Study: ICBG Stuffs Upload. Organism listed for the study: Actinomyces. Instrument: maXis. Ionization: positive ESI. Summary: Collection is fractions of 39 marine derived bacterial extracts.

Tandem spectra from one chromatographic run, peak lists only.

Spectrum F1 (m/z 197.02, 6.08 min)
> 104.95 483,
> 111.09 637,
> 114.30 209,
> 122.95 571,
> 138.95 351,
> 140.96 549,
> 148.95 362,
> 151.70 659,
> 156.62 55,
> 156.86 549,
> 156.96 999,
> 158.01 461,
> 158.97 395,
> 174.97 834,
> 176.98 209,
> 181.99 461

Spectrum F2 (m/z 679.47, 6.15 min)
> 177.04 93,
> 235.10 143,
> 249.17 103,
> 251.61 150,
> 255.06 175,
> 293.18 118,
> 320.19 168,
> 363.15 96,
> 437.24 139,
> 441.02 100,
> 468.06 143,
> 515.24 103,
> 545.11 111,
> 550.72 153,
> 555.17 132,
> 566.76 128,
> 571.73 121,
> 574.11 185,
> 594.71 128,
> 601.29 118,
> 628.79 114,
> 679.46 999

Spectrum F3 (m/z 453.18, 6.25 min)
> 75.23 191,
> 110.62 245,
> 195.06 367,
> 196.08 245,
> 225.78 269,
> 232.28 162,
> 237.09 176,
> 281.10 999,
> 282.10 318,
> 288.07 225,
> 308.86 206,
> 335.24 196,
> 338.89 162,
> 367.14 534,
> 368.14 358,
> 369.14 215,
> 404.85 171,
> 429.16 176,
> 432.88 264,
> 451.29 196,
> 453.18 975,
> 453.23 171

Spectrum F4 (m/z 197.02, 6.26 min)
> 65.62 333,
> 84.87 358,
> 97.97 450,
> 116.77 383,
> 116.93 433,
> 120.95 300,
> 122.95 325,
> 134.93 375,
> 138.09 391,
> 138.95 341,
> 138.98 333,
> 139.08 350,
> 140.96 758,
> 145.02 425,
> 156.96 333,
> 156.99 233,
> 157.97 441,
> 158.96 375,
> 174.97 999,
> 176.98 699,
> 181.04 408,
> 184.10 233

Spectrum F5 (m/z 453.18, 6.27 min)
> 57.61 89,
> 99.32 107,
> 102.19 91,
> 126.78 89,
> 142.03 97,
> 163.74 115,
> 168.04 105,
> 195.06 502,
> 197.08 99,
> 256.87 113,
> 265.07 140,
> 274.72 103,
> 281.10 999,
> 282.10 163,
> 317.19 103,
> 362.90 111,
> 367.13 404,
> 367.17 95,
> 368.14 134,
> 376.82 117,
> 453.17 356,
> 453.23 103

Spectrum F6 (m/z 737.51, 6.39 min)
> 72.49 165,
> 135.00 177,
> 317.19 183,
> 335.11 230,
> 337.98 201,
> 368.13 242,
> 395.22 154,
> 447.25 148,
> 522.77 189,
> 527.82 165,
> 533.08 207,
> 555.25 213,
> 570.73 171,
> 577.34 266,
> 588.77 177,
> 608.72 183,
> 615.50 124,
> 650.25 160,
> 656.71 118,
> 734.45 124,
> 737.41 165,
> 737.50 999

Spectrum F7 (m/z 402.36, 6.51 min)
> 107.79 173,
> 111.68 192,
> 122.08 250,
> 152.95 178,
> 162.10 235,
> 193.78 250,
> 224.92 197,
> 232.85 144,
> 238.42 221,
> 239.68 226,
> 244.01 173,
> 283.26 999,
> 284.26 283,
> 296.28 202,
> 298.87 230,
> 305.20 139,
> 315.94 197,
> 317.88 192,
> 342.23 192,
> 353.15 159,
> 356.85 211,
> 380.17 192

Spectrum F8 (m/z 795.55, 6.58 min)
> 117.09 274,
> 175.08 244,
> 208.07 195,
> 315.11 213,
> 347.21 238,
> 410.83 219,
> 495.04 268,
> 500.69 171,
> 524.79 250,
> 526.75 207,
> 543.17 250,
> 551.88 219,
> 552.76 207,
> 572.79 183,
> 640.71 231,
> 642.73 280,
> 656.75 207,
> 673.04 158,
> 684.73 165,
> 707.83 299,
> 795.30 207,
> 795.54 999

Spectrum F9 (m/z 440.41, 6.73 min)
> 99.46 306,
> 102.09 500,
> 115.86 347,
> 237.14 469,
> 274.14 367,
> 278.01 306,
> 283.27 999,
> 290.94 377,
> 300.29 449,
> 310.13 408,
> 323.31 510,
> 328.20 296,
> 340.32 968,
> 341.33 377,
> 342.33 418,
> 355.88 265,
> 368.91 173,
> 392.86 296,
> 401.21 326,
> 416.19 347,
> 420.82 387,
> 440.39 357

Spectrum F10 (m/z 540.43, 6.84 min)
> 79.43 220,
> 102.09 250,
> 110.10 151,
> 123.11 197,
> 129.95 204,
> 151.61 182,
> 158.96 174,
> 165.94 163,
> 166.37 166,
> 188.94 235,
> 218.38 151,
> 233.71 174,
> 283.26 685,
> 284.27 265,
> 300.28 155,
> 312.93 182,
> 321.92 170,
> 330.87 178,
> 340.32 999,
> 341.32 303,
> 342.33 204,
> 386.48 204

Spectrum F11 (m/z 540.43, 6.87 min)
> 89.75 153,
> 102.09 175,
> 116.15 198,
> 123.12 175,
> 128.10 183,
> 185.73 179,
> 240.23 153,
> 242.92 190,
> 256.96 164,
> 260.93 171,
> 268.91 171,
> 283.23 183,
> 283.26 999,
> 284.27 168,
> 285.28 186,
> 321.58 157,
> 340.32 455,
> 341.33 462,
> 352.88 168,
> 433.50 231,
> 438.84 164,
> 465.26 205

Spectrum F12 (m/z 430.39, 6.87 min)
> 91.97 121,
> 137.40 121,
> 140.95 142,
> 157.31 128,
> 244.77 50,
> 249.41 121,
> 251.02 153,
> 305.23 153,
> 308.92 174,
> 311.29 999,
> 311.69 46,
> 311.81 92,
> 312.23 60,
> 312.30 441,
> 369.12 160,
> 391.17 181,
> 394.20 85,
> 430.23 132,
> 430.37 107

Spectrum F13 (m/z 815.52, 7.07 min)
> 193.08 228,
> 199.10 175,
> 257.15 223,
> 279.18 179,
> 295.15 145,
> 305.20 155,
> 320.29 281,
> 331.18 155,
> 337.24 218,
> 433.81 238,
> 464.25 165,
> 480.81 155,
> 486.80 204,
> 520.84 170,
> 542.25 145,
> 545.78 184,
> 553.79 150,
> 561.45 155,
> 567.95 175,
> 667.67 165,
> 731.39 150,
> 815.52 999

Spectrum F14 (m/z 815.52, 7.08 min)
> 128.95 261,
> 144.64 226,
> 158.96 238,
> 270.99 279,
> 283.01 238,
> 290.65 256,
> 306.14 302,
> 355.00 256,
> 369.14 215,
> 377.19 267,
> 465.30 256,
> 567.28 238,
> 592.40 221,
> 615.76 267,
> 633.70 232,
> 655.79 221,
> 679.48 232,
> 685.03 221,
> 798.63 238,
> 815.18 221,
> 815.51 999,
> 815.64 267

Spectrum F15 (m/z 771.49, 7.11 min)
> 90.97 116,
> 149.02 129,
> 150.84 125,
> 171.05 141,
> 226.96 250,
> 230.13 141,
> 303.14 116,
> 335.22 141,
> 363.20 138,
> 371.16 122,
> 414.85 145,
> 435.22 148,
> 490.91 135,
> 507.30 122,
> 507.77 129,
> 570.88 145,
> 580.77 186,
> 685.38 180,
> 686.42 119,
> 759.97 116,
> 766.59 148,
> 771.49 999

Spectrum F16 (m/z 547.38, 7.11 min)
> 103.96 155,
> 186.98 155,
> 239.09 163,
> 263.13 212,
> 265.14 148,
> 291.17 151,
> 301.13 193,
> 301.19 163,
> 309.17 193,
> 326.20 155,
> 337.17 148,
> 342.84 159,
> 363.20 159,
> 384.14 155,
> 405.19 144,
> 444.84 201,
> 454.12 144,
> 458.36 193,
> 464.81 231,
> 499.37 151,
> 529.32 197,
> 547.38 999

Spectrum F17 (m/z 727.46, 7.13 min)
> 140.08 127,
> 155.06 182,
> 158.96 127,
> 184.11 103,
> 199.11 111,
> 200.09 100,
> 221.96 100,
> 235.10 124,
> 244.13 145,
> 271.15 116,
> 273.23 137,
> 320.95 116,
> 339.98 116,
> 359.20 114,
> 382.84 103,
> 385.20 103,
> 387.03 130,
> 391.20 108,
> 433.48 108,
> 479.26 106,
> 727.46 999,
> 727.56 174

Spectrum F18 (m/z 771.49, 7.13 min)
> 75.14 279,
> 139.07 151,
> 158.96 213,
> 226.95 192,
> 237.11 168,
> 319.82 151,
> 324.23 168,
> 360.89 184,
> 363.20 176,
> 411.25 151,
> 482.84 151,
> 483.89 184,
> 499.77 180,
> 508.35 156,
> 540.32 172,
> 576.73 168,
> 600.65 205,
> 644.37 188,
> 713.56 176,
> 738.93 184,
> 771.48 999,
> 771.65 217

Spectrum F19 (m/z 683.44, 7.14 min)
> 111.05 140,
> 143.08 133,
> 171.00 124,
> 184.07 124,
> 238.11 120,
> 243.12 244,
> 278.90 133,
> 279.18 146,
> 314.95 124,
> 322.17 169,
> 326.12 143,
> 343.13 124,
> 347.16 137,
> 347.20 124,
> 349.16 143,
> 369.26 120,
> 425.74 127,
> 633.72 153,
> 659.89 146,
> 681.48 189,
> 683.21 140,
> 683.44 999

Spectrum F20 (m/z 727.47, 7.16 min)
> 92.99 154,
> 135.00 178,
> 232.09 154,
> 235.13 194,
> 243.16 210,
> 257.15 170,
> 374.19 166,
> 390.85 162,
> 405.26 158,
> 435.26 146,
> 445.25 146,
> 456.98 158,
> 460.84 182,
> 500.79 222,
> 520.83 146,
> 616.71 158,
> 642.36 198,
> 680.16 190,
> 685.46 162,
> 706.48 222,
> 723.96 182,
> 727.46 999

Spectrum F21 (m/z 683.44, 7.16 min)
> 65.07 140,
> 104.99 99,
> 118.60 123,
> 132.99 105,
> 171.06 123,
> 183.10 127,
> 199.09 110,
> 200.11 175,
> 287.14 173,
> 291.23 107,
> 347.15 103,
> 351.16 94,
> 393.28 114,
> 443.26 88,
> 569.34 94,
> 583.29 103,
> 598.34 114,
> 613.40 90,
> 667.07 145,
> 680.43 103,
> 680.49 125,
> 683.43 999

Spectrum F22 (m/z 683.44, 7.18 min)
> 153.97 122,
> 171.06 122,
> 203.31 114,
> 228.12 139,
> 231.09 112,
> 243.12 147,
> 245.13 139,
> 248.13 150,
> 248.68 125,
> 272.95 144,
> 287.14 106,
> 383.56 150,
> 419.23 106,
> 517.35 114,
> 580.96 112,
> 597.32 191,
> 608.41 117,
> 626.32 152,
> 681.46 128,
> 683.31 114,
> 683.43 999,
> 683.50 188

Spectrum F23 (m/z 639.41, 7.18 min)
> 46.08 125,
> 132.81 118,
> 199.10 107,
> 218.07 118,
> 243.94 131,
> 259.12 160,
> 301.13 141,
> 301.17 120,
> 304.15 146,
> 344.84 110,
> 346.89 120,
> 351.19 139,
> 360.32 133,
> 376.20 146,
> 383.30 120,
> 390.03 110,
> 406.23 141,
> 460.36 136,
> 518.40 115,
> 553.29 152,
> 573.48 128,
> 639.41 999

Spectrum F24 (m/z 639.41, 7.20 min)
> 111.04 100,
> 139.30 116,
> 156.08 81,
> 157.08 85,
> 171.06 100,
> 181.10 120,
> 213.05 79,
> 232.09 91,
> 235.12 83,
> 259.11 89,
> 271.15 177,
> 346.10 81,
> 393.18 79,
> 409.25 87,
> 432.28 120,
> 512.65 98,
> 548.61 96,
> 553.30 175,
> 553.34 81,
> 579.19 85,
> 639.41 999,
> 639.50 145

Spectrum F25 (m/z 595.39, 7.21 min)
> 67.17 88,
> 127.04 166,
> 155.10 69,
> 158.96 69,
> 162.94 73,
> 169.08 66,
> 200.10 71,
> 244.14 67,
> 247.99 106,
> 262.11 85,
> 267.93 76,
> 274.76 111,
> 302.10 66,
> 326.81 73,
> 331.15 71,
> 347.19 78,
> 349.28 73,
> 366.84 76,
> 510.28 71,
> 514.47 71,
> 592.37 85,
> 595.38 999

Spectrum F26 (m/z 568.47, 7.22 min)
> 68.60 230,
> 102.09 418,
> 103.25 283,
> 123.12 221,
> 137.06 293,
> 158.97 389,
> 173.02 230,
> 200.07 216,
> 209.92 216,
> 226.95 264,
> 239.16 230,
> 311.29 672,
> 344.89 255,
> 368.36 999,
> 369.36 360,
> 369.40 269,
> 394.36 230,
> 394.87 221,
> 431.25 288,
> 435.88 230,
> 568.42 245,
> 568.46 226

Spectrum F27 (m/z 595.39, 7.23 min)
> 62.06 95,
> 87.94 116,
> 133.09 114,
> 140.09 93,
> 172.06 95,
> 174.94 109,
> 183.09 120,
> 209.76 95,
> 218.07 90,
> 257.14 84,
> 261.11 97,
> 315.20 128,
> 347.18 118,
> 357.09 101,
> 400.72 90,
> 456.77 84,
> 509.27 172,
> 509.32 86,
> 530.57 116,
> 595.30 97,
> 595.38 999,
> 595.50 86

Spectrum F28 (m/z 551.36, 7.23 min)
> 66.42 146,
> 159.01 141,
> 171.06 120,
> 171.09 108,
> 186.09 108,
> 192.98 102,
> 214.11 108,
> 280.92 108,
> 294.81 105,
> 320.88 113,
> 324.84 108,
> 370.52 100,
> 379.20 102,
> 404.61 100,
> 425.20 120,
> 465.24 172,
> 466.16 105,
> 481.44 110,
> 492.33 105,
> 515.92 113,
> 532.81 110,
> 551.36 999

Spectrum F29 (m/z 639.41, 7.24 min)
> 94.52 260,
> 120.11 226,
> 123.04 248,
> 159.08 288,
> 159.91 237,
> 216.38 322,
> 296.94 271,
> 303.85 265,
> 305.19 226,
> 306.85 271,
> 331.17 237,
> 363.29 237,
> 372.16 237,
> 380.86 288,
> 430.84 237,
> 447.39 265,
> 576.09 378,
> 606.89 316,
> 635.89 260,
> 637.40 277,
> 639.41 999,
> 639.48 226

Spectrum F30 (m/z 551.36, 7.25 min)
> 111.04 83,
> 155.07 81,
> 156.08 83,
> 162.08 84,
> 169.03 78,
> 171.06 86,
> 177.15 75,
> 185.09 84,
> 199.09 78,
> 200.10 75,
> 215.11 76,
> 243.03 78,
> 287.14 107,
> 367.22 75,
> 382.94 94,
> 425.27 88,
> 443.89 80,
> 465.26 102,
> 466.27 88,
> 549.35 163,
> 551.35 999,
> 551.42 105
